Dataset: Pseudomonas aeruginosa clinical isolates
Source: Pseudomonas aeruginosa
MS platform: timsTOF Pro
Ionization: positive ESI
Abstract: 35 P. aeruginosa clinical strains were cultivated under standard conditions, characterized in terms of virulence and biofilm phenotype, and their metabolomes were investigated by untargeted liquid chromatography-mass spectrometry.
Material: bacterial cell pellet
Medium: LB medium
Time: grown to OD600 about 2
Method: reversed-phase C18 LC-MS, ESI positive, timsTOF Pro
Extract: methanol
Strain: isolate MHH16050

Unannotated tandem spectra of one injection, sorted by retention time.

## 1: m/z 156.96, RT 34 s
61.71 9
61.73 10
73.62 66
79.60 35
87.51 10
89.69 5
90.63 7
107.34 15
117.22 4
117.24 100
125.21 11
129.23 14
130.23 6
135.12 6
139.06 15
147.03 9
156.96 9

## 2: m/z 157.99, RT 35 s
61.72 32
61.73 42
63.72 16
63.73 17
64.71 18
72.58 16
73.57 14
73.62 100
79.57 36
79.58 18
79.60 24
89.49 15
95.41 17
117.25 46
128.23 15
129.14 12
131.24 16
139.06 8

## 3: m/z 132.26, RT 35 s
56.83 11
69.74 10
77.64 11
81.56 8
86.62 100
87.28 4
87.51 9
106.42 10
117.20 8
119.23 8

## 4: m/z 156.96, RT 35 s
57.74 8
61.73 20
61.75 10
64.71 10
70.73 12
73.61 11
73.62 64
79.58 9
79.61 32
89.49 15
107.34 23
110.33 8
112.27 13
116.24 9
117.24 100
125.21 8
139.06 9

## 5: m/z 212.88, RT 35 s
61.75 12
85.49 14
92.52 10
105.32 12
121.19 23
137.07 14
142.15 11
143.07 13
144.14 16
144.16 16
169.01 16
170.01 70
171.01 17
194.78 13
197.90 37
198.89 18
212.70 11
212.88 100

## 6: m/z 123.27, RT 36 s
50.33 12
53.85 12
78.63 10
79.57 8
79.64 8
80.62 36
94.52 7
95.49 5
99.40 7
105.41 7
105.43 7
106.42 6
107.40 6
123.27 100

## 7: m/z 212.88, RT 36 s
71.70 8
80.56 8
103.33 10
136.19 8
143.05 8
143.15 6
144.16 11
149.00 9
160.89 8
168.01 7
169.01 28
169.99 8
170.01 33
184.01 9
194.78 10
197.90 32
212.70 7
212.88 100

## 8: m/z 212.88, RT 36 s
70.73 6
85.49 6
101.44 6
109.29 7
115.34 6
129.23 8
134.05 6
134.12 6
138.24 6
144.15 6
168.00 11
169.01 40
170.01 20
184.93 7
185.96 6
194.79 6
197.90 37
212.88 100

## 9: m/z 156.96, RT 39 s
57.74 12
61.73 34
63.73 24
64.71 12
72.57 12
73.57 21
73.62 100
79.57 12
79.61 18
89.48 31
89.49 31
91.53 12
97.43 9
121.17 11
121.19 10
130.23 13
139.06 10
143.15 6

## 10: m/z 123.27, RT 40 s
52.80 9
53.85 6
56.72 6
68.73 6
78.63 16
79.57 7
79.62 6
79.64 5
80.56 6
80.62 28
81.55 17
105.43 24
106.38 13
110.26 6
123.27 100
123.31 7

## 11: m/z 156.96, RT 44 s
61.73 5
63.72 7
64.71 6
68.65 5
73.62 46
79.57 23
79.60 20
89.45 6
89.48 5
89.49 5
97.42 7
98.38 4
107.34 29
116.24 5
117.24 100
125.21 9
139.06 16
139.07 3

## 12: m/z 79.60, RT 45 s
47.85 5
61.72 3
61.75 12
62.75 5
63.71 3
64.71 100
79.57 7
79.60 54

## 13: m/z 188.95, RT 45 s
56.72 9
57.74 7
77.64 12
89.53 8
91.53 9
105.40 7
115.34 7
118.32 19
119.32 7
120.32 10
130.23 6
143.14 7
143.15 16
144.15 10
156.07 6
169.01 20
171.02 46
188.95 100

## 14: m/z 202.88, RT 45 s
51.85 9
77.64 15
115.33 6
129.22 6
129.23 6
130.21 5
130.23 5
139.07 4
155.07 9
156.97 5
157.07 5
159.04 6
168.01 5
172.98 4
184.83 4
184.93 100
185.93 6
202.88 26

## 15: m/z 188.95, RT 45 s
66.73 4
89.53 6
91.53 12
98.39 5
106.42 6
117.32 7
118.32 31
119.32 5
129.13 6
131.22 7
143.15 13
144.16 7
145.15 5
169.01 7
170.01 7
171.02 24
172.01 9
188.95 100

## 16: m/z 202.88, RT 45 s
65.74 5
72.73 5
77.64 11
82.57 8
95.49 10
103.43 7
105.41 7
117.32 10
119.31 7
125.27 6
133.14 5
139.07 6
142.17 5
157.07 7
166.90 5
184.93 100
185.93 12
202.89 27

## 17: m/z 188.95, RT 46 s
90.53 8
91.53 42
98.48 8
105.41 8
115.33 19
116.32 22
117.32 9
117.33 9
118.32 25
120.29 8
128.23 11
142.15 14
144.15 12
155.07 8
169.01 25
171.01 58
172.01 11
188.95 100

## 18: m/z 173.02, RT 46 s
70.73 8
77.64 18
85.49 7
88.52 8
90.53 5
92.53 5
95.49 10
106.42 10
113.25 6
130.24 10
131.22 11
132.16 6
132.24 5
143.16 9
144.14 6
157.07 4
172.98 6
173.02 100

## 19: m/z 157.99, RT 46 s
56.72 8
61.73 17
63.73 16
73.58 11
73.62 39
77.64 9
77.65 6
79.60 29
84.58 6
89.48 9
89.49 18
101.39 8
107.34 24
117.24 100
128.23 6
130.23 15
139.06 5
158.05 12

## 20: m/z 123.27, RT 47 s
51.84 13
77.64 7
78.62 8
79.57 7
80.62 21
81.51 6
81.55 8
95.51 11
96.48 16
97.42 10
105.43 7
106.38 10
123.27 100

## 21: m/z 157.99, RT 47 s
61.73 10
63.73 9
64.71 8
73.62 67
79.57 12
79.60 16
81.58 7
89.49 6
90.43 10
98.38 7
103.43 9
107.31 7
107.34 24
117.24 100
129.23 6
130.23 11
150.98 6
158.05 12

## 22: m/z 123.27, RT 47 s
53.85 14
78.63 17
79.57 6
79.62 5
80.62 12
95.49 9
105.43 12
117.27 13
123.27 100

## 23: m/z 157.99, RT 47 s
57.81 4
61.73 7
63.73 18
73.58 6
73.62 94
77.58 4
79.57 5
79.60 9
89.48 7
89.49 5
107.34 21
117.24 100
118.24 5
129.13 8
130.23 5
135.08 4
139.06 7
140.05 7

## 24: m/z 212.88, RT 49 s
59.72 14
70.73 11
85.49 12
86.49 13
91.39 9
107.31 21
116.24 9
119.33 10
123.19 11
132.23 9
135.11 13
145.14 13
151.00 11
169.01 69
170.01 100
184.83 12
197.90 35
212.88 79

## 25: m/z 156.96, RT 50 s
61.73 10
63.73 5
64.71 5
73.62 44
79.57 8
79.60 54
89.49 7
93.45 5
95.53 4
98.38 6
101.39 5
107.34 19
117.24 100
125.18 5
130.23 8
135.12 4
139.06 11
156.96 10

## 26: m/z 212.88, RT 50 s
87.04 13
93.52 13
107.31 10
130.18 11
141.09 14
143.15 11
151.00 9
155.16 8
167.85 8
168.01 9
169.01 27
170.01 27
171.02 15
176.93 8
194.78 14
197.90 19
198.90 8
212.88 100

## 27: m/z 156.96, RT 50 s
61.73 16
63.73 25
73.62 91
79.57 13
79.60 65
89.49 16
97.42 9
98.38 12
107.34 26
107.80 11
116.23 14
117.24 100
134.12 10
135.12 10
139.06 12
148.99 17
152.97 13
156.96 10

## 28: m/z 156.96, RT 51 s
61.73 7
63.72 8
64.71 8
73.62 50
79.57 7
79.60 38
98.37 8
101.39 9
107.34 28
116.24 5
117.24 100
125.18 6
129.19 5
129.28 6
130.23 9
135.19 6
138.08 5
139.06 28

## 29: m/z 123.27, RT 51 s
53.85 9
61.73 10
66.73 11
67.65 10
78.63 15
79.57 18
79.64 26
80.62 61
81.55 18
94.52 17
95.50 9
96.48 11
105.43 30
106.42 11
123.27 100

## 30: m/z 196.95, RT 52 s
70.73 25
72.73 41
98.48 18
100.47 9
117.24 9
121.19 13
135.07 14
135.09 12
139.06 72
139.07 18
151.99 13
154.09 29
156.96 100
162.89 10
169.07 28
174.88 41
196.89 11
196.95 22

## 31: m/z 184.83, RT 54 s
51.85 19
56.72 46
57.72 100
73.57 23
76.64 24
77.64 39
80.51 18
90.53 20
101.34 24
116.32 28
120.28 32
121.19 42
125.18 19
129.14 21
144.12 45
145.11 27
146.12 19
184.93 21

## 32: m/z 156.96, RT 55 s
73.62 33
74.60 5
77.64 4
79.57 12
79.58 19
79.61 19
89.48 10
89.49 5
98.38 4
101.39 6
104.34 5
107.34 28
110.33 6
117.24 100
125.21 7
139.06 14
139.07 5
156.96 9

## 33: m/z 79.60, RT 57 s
46.85 2
47.85 6
49.81 2
61.72 2
61.75 14
62.75 15
63.71 2
64.71 100
79.57 7
79.60 66

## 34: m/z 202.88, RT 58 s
61.73 5
67.73 10
77.64 15
85.59 7
89.54 7
103.43 5
105.40 7
117.32 3
121.19 4
123.14 6
129.22 9
130.21 11
147.13 4
156.07 5
156.97 6
168.81 3
184.93 100
202.88 48

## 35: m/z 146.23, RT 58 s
55.84 3
57.77 4
58.83 12
61.75 3
72.73 100
73.72 3
75.64 4
75.71 5
84.62 27
85.60 2
112.41 26
129.31 8
129.81 2

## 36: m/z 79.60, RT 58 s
47.85 6
49.81 5
61.75 11
62.75 9
63.71 3
64.71 100
65.71 3
79.57 7
79.60 55

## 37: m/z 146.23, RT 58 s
58.83 18
65.74 2
70.73 3
72.73 100
73.72 2
84.62 10
86.62 3
91.53 3
100.51 3
104.42 4
110.41 3
112.42 22
118.32 2
128.25 2
129.31 8
146.23 3

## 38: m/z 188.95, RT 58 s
85.49 15
90.53 8
91.53 39
106.42 12
115.33 21
116.32 7
117.32 19
118.32 25
129.23 8
131.22 12
142.15 12
143.15 15
154.08 14
156.06 8
158.05 9
169.01 12
171.02 65
188.95 100

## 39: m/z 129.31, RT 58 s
57.74 5
58.83 17
69.61 11
72.72 38
79.58 9
82.62 15
84.62 62
89.48 15
89.49 8
107.34 12
112.42 100
113.41 15
129.31 10

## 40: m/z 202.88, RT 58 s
54.83 6
82.59 13
84.62 7
85.49 6
102.42 8
106.39 4
121.19 5
123.19 5
128.23 7
130.23 6
144.03 6
144.06 6
144.15 4
157.08 4
166.90 7
184.93 100
185.93 6
202.88 43

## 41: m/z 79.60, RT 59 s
47.85 4
49.81 2
61.71 4
61.75 13
62.75 7
63.71 4
64.71 100
79.57 4
79.60 48

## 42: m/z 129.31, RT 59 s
54.83 7
55.84 10
58.83 57
61.73 7
69.65 7
72.57 7
72.73 20
73.64 9
84.62 72
85.61 8
89.48 19
112.41 100
113.41 10
118.25 8
129.31 17
129.32 10

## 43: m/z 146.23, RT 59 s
58.83 5
72.73 100
73.72 4
75.71 2
84.62 15
112.41 26
129.31 7
146.23 3

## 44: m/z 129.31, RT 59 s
55.84 5
57.84 7
58.83 13
59.75 5
70.73 3
72.73 91
79.58 6
84.62 77
85.61 6
86.54 3
87.61 4
89.48 9
112.42 100
113.41 5
117.25 4
129.31 13

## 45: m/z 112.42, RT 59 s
55.84 21
58.83 5
70.69 4
72.59 4
83.06 5
84.62 64
85.47 4
85.61 10
86.02 4
100.40 4
110.39 3
112.42 100

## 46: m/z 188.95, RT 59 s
78.63 8
89.53 12
92.52 9
98.39 7
104.42 7
106.42 8
115.34 9
117.32 8
118.32 14
127.25 11
130.23 12
142.15 6
143.15 11
154.08 12
168.00 6
170.01 6
171.02 60
188.95 100

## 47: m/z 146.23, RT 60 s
58.83 6
72.73 100
73.72 3
75.71 3
84.62 16
112.41 29
129.31 5
146.23 5

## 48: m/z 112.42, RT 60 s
55.84 11
57.84 5
58.83 3
67.73 2
68.73 4
69.72 3
70.65 3
71.63 7
82.62 3
84.55 3
84.62 68
95.41 4
95.53 3
99.40 3
112.42 100
112.44 5

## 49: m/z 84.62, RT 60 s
52.83 15
55.85 20
56.83 14
57.74 7
61.26 12
67.74 8
71.64 7
72.60 9
84.62 100

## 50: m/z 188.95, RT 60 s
56.83 9
65.74 17
84.62 7
89.54 17
91.53 12
103.33 7
105.41 10
113.27 9
116.32 14
116.33 7
119.32 11
142.15 9
143.15 16
155.90 7
169.01 12
171.02 47
172.02 12
188.95 100

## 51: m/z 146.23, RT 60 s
58.83 9
70.73 2
72.73 100
73.72 4
75.71 4
84.62 15
112.42 29
129.31 7

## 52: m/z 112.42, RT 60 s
55.84 22
58.83 10
67.74 4
70.73 7
71.63 6
71.72 2
73.64 4
78.59 7
82.57 3
83.63 2
84.62 100
85.53 4
89.48 4
95.53 3
99.40 2
112.42 93

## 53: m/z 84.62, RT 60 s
55.84 21
55.87 4
56.83 17
57.27 12
57.74 5
58.72 12
67.74 9
69.73 13
72.60 13
76.64 13
84.59 7
84.62 100
85.00 5

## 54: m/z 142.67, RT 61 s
54.83 16
56.33 42
56.83 88
57.74 17
58.83 37
72.73 43
81.61 56
82.61 58
83.61 100
84.62 88
85.49 21
93.42 17
93.51 56
109.39 17
110.39 68
117.27 16
129.14 9

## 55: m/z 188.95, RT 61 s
56.83 14
57.72 8
84.07 8
84.62 12
85.49 10
89.53 10
91.53 18
97.89 11
103.38 7
117.32 11
118.32 28
142.15 12
143.16 11
147.05 14
164.92 12
169.01 11
171.02 75
188.95 100

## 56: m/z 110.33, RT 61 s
66.72 40
67.71 12
68.62 2
69.65 56
70.65 5
82.08 2
82.57 16
87.51 10
90.49 2
90.99 2
96.45 2
97.42 28
98.41 3
98.42 2
102.40 2
110.33 100
110.38 2
110.39 6

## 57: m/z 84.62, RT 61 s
50.84 8
54.83 5
55.85 8
56.83 18
57.74 7
57.83 6
61.25 9
63.75 9
69.73 10
72.60 7
78.59 8
79.10 8
82.62 7
84.62 100

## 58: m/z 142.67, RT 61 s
54.83 29
55.83 17
56.72 25
56.83 69
66.73 44
69.73 13
72.73 33
81.07 9
81.61 15
82.61 36
83.61 100
84.60 12
84.62 69
93.51 89
109.30 11
109.38 10
110.39 37
127.15 6

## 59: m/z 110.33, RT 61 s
66.72 29
67.71 6
68.65 4
69.65 100
70.64 9
73.13 2
78.57 2
80.06 3
82.57 8
83.60 2
87.51 32
91.96 3
97.42 94
98.41 8
98.42 3
98.45 2
100.43 2
110.39 4

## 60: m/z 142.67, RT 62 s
56.33 13
56.83 100
65.74 14
66.73 40
67.74 28
68.62 15
68.73 13
72.73 73
81.61 27
82.61 74
83.61 97
84.62 63
85.49 12
93.51 65
95.50 14
110.39 18

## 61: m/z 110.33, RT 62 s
66.72 17
67.71 4
69.65 100
70.65 7
82.57 6
87.51 25
97.42 52
98.41 3

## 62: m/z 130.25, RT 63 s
56.83 7
58.83 3
71.63 2
72.73 7
84.62 100
85.49 4
85.61 3
112.41 17
113.41 3
130.25 12
130.31 2

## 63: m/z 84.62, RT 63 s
52.81 2
54.82 2
54.83 3
55.84 5
56.83 17
57.74 3
58.05 1
61.25 1
67.74 20
68.70 2
68.73 7
69.19 2
69.73 11
70.72 1
82.62 1
84.62 100

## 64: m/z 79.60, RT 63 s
47.85 9
49.81 3
51.81 2
56.83 3
61.75 15
62.75 3
64.71 100
79.60 42

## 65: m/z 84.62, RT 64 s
54.83 3
55.85 5
56.83 25
57.83 2
57.84 2
65.74 4
67.74 17
68.73 4
68.74 1
69.73 19
72.60 1
82.62 3
84.62 100

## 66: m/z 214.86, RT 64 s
56.83 8
57.84 6
67.74 8
78.61 9
84.62 100
85.49 11
85.61 8
95.49 7
138.10 6
141.18 7
143.15 8
151.60 7
152.08 15
169.02 13
170.01 11
177.94 6
196.90 9
197.88 33

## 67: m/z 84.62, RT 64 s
54.83 6
55.85 2
56.83 26
57.74 2
62.24 2
64.24 1
65.74 3
67.74 26
68.73 4
69.73 16
72.65 2
76.13 2
82.62 3
84.62 100

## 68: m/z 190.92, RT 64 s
65.64 10
67.75 15
70.73 10
72.72 11
82.52 15
103.43 12
103.78 5
106.32 27
119.32 13
137.05 10
156.07 4
167.92 14
170.01 9
172.01 12
190.92 100
190.94 14

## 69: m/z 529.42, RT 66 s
164.88 8
186.77 8
190.92 100
191.92 12
206.84 3
327.00 2
332.98 2
359.30 15
360.32 4
529.42 10

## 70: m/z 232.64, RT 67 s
81.51 9
97.35 100
115.18 16
130.16 5
130.25 9
164.87 32
164.89 16

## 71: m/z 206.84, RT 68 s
63.70 3
81.51 100
83.49 10
91.46 6
139.01 3
150.05 10
189.89 3

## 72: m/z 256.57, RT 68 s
81.51 100
83.49 41
84.50 3
85.57 4
97.35 3
118.65 3
129.28 3
129.31 4
136.10 9
167.03 8
193.84 3
199.80 29
199.85 10

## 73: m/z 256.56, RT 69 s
81.51 100
83.49 36
84.62 5
93.51 6
110.39 9
120.25 7
127.31 4
139.01 6
180.79 6
199.80 22
199.85 24
212.87 4

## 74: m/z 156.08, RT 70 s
55.83 13
55.83 16
56.83 78
66.73 44
67.73 15
68.73 29
69.72 14
72.73 22
81.61 68
82.61 46
83.61 100
84.60 18
85.61 18
93.51 54
95.50 14
110.39 81
